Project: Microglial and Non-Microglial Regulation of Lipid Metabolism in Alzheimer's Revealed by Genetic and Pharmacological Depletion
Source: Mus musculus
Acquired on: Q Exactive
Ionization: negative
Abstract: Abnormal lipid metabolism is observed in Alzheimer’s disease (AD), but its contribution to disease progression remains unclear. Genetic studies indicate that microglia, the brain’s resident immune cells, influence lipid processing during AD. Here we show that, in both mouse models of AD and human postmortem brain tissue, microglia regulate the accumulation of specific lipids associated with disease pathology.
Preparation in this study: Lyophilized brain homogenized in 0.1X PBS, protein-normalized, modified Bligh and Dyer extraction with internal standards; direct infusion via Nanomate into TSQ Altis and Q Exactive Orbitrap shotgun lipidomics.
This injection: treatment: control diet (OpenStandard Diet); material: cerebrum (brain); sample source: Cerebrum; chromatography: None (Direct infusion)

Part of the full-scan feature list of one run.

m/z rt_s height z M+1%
856.928 87 3.4e4 - -
676.948 87 2.8e4 - -
680.955 87 2.8e4 - -
591.950 87 2.8e4 - -
560.453 87 2.8e4 - -
954.840 87 2.7e4 - -
737.492 87 2.6e4 1 74
710.950 87 2.4e4 - -
784.548 87 2.4e4 - -
806.495 87 2.2e4 - -
887.476 87 2.1e4 - -
747.477 87 1.9e4 - -
888.848 87 1.9e4 - -
739.508 87 1.5e4 - -
615.376 87 1.3e4 - -
773.491 87 1.3e4 - -
862.606 87 1.2e4 - -
658.950 87 1.1e4 - -
854.495 87 1.0e4 - -
581.965 87 1.0e4 - -
852.573 87 1.0e4 - -
999.652 87 6.7e3 - -
751.545 87 6.4e3 - -
891.931 87 5.9e3 - -
627.451 87 5.5e3 - -
574.974 87 5.4e3 - -
615.149 88 1.3e4 - -
615.138 88 1.2e4 - -
615.206 88 1.2e4 - -
615.160 88 1.1e4 - -
615.183 88 1.1e4 - -
615.171 88 1.1e4 - -
615.194 88 1.1e4 - -
615.230 88 9.2e3 - -
615.256 88 7.2e3 - -
615.244 88 7.0e3 - -
615.292 88 5.9e3 - -
591.401 90 1.0e5 1 36
686.474 90 9.6e4 1 44
848.542 90 8.8e4 1 51
